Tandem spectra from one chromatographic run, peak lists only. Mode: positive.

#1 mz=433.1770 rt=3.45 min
132.1026:660 154.0895:579 155.0626:515 179.0712:595 190.1224:627 209.0915:579 215.0678:836 224.1013:643 243.1284:563 251.0612:692 283.0602:999 283.3344:676 290.1293:531 340.1082:547 357.1145:563 389.1381:611 416.1692:579 416.2107:571

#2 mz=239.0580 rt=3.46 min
84.9595:70 107.0725:45 109.0490:51 111.0813:83 121.0596:43 121.1024:51 123.0545:45 126.0974:56 126.9864:46 137.0556:59 140.0015:51 140.9516:76 147.0820:92 157.1283:56 193.0837:999 194.0951:101 221.1148:53 222.1418:75

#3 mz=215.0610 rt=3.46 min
59.0473:88 71.0122:223 71.0190:65 85.0287:78 85.0353:39 87.0140:44 87.0405:103 87.0457:318 99.0089:669 111.0454:999 112.0503:76 115.0011:44 115.0520:157 129.0530:214 156.9986:47 157.0504:43 157.0740:185 198.1287:46

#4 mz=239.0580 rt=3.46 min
79.0555:57 91.0556:63 95.0877:98 109.0668:55 109.0998:71 117.0724:92 122.0702:55 135.0786:85 141.0116:63 143.0728:52 152.9918:111 157.0942:65 163.0755:62 183.0921:52 193.0836:999 194.0855:60 198.0054:66 203.0916:91

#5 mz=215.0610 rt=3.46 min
71.0136:467 85.0294:219 87.0136:146 87.0450:838 99.0095:999 111.0415:577 111.0493:902 115.0395:80 115.0466:80 115.0593:148 129.0536:561 129.0620:121 157.0429:138 157.0657:150 157.0745:114 157.0827:171 169.0723:132 172.1151:80

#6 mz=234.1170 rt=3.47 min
86.0953:90 109.0461:32 118.0614:49 118.0667:32 120.0845:66 126.0570:40 134.0584:71 134.0664:102 135.0854:80 136.0734:33 136.0809:47 136.9707:38 144.0845:59 146.0963:999 147.0998:49 152.0715:108 153.0652:38 159.1045:50

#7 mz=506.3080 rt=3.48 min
112.1204:438 132.9878:414 206.1019:402 261.0865:926 262.1199:451 279.1247:390 329.1336:524 340.1317:414 348.8321:999 365.0812:902 420.1920:451 431.0936:475 444.1195:512 449.0464:402 450.1956:682 462.2754:414 465.0922:573 489.1698:573

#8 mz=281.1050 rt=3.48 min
105.0698:52 106.0613:63 113.0719:99 123.0397:96 125.0210:115 129.1059:63 139.0645:55 149.0220:97 149.0287:80 153.0638:58 162.1337:59 193.0842:99 202.0470:73 203.0551:148 223.0940:999 235.0922:65 263.0995:60 263.1319:62

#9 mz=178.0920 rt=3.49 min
55.9361:111 65.0461:91 91.0550:194 96.0447:999 96.0508:381 96.9411:107 96.9618:89 104.0533:102 105.0299:63 105.0717:91 106.0668:80 117.0572:99 121.0891:121 132.0830:104 133.0741:100 134.0632:124 136.1006:85 159.0884:91

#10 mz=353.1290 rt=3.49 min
100.1186:401 121.0885:962 123.0807:289 125.0251:340 149.0280:368 149.0896:301 164.1143:999 205.0590:273 223.1044:284 236.1674:292 251.1244:886 253.0135:295 254.8692:295 273.1190:290 291.1560:711 295.1072:644 295.1284:440 336.2144:390

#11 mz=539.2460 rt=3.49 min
118.0921:724 127.0775:899 177.0572:749 188.1251:624 191.0451:824 249.1612:899 297.1476:749 316.0259:674 319.0154:674 331.1776:874 367.0352:624 374.0984:649 377.2121:874 393.0358:674 396.1042:999 435.1076:624 499.1685:624 523.3583:774

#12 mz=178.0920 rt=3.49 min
79.0549:167 91.0512:112 91.0568:96 92.9657:84 96.0431:999 96.0509:235 96.9633:132 97.0476:76 105.0080:132 105.0360:123 105.0730:130 106.0583:76 106.0674:232 121.0895:79 122.0750:101 132.0823:115 150.0921:101 161.0352:80

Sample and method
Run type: blank
Project: CoverCrop RootExudates LCMS/MS DDA
Accession: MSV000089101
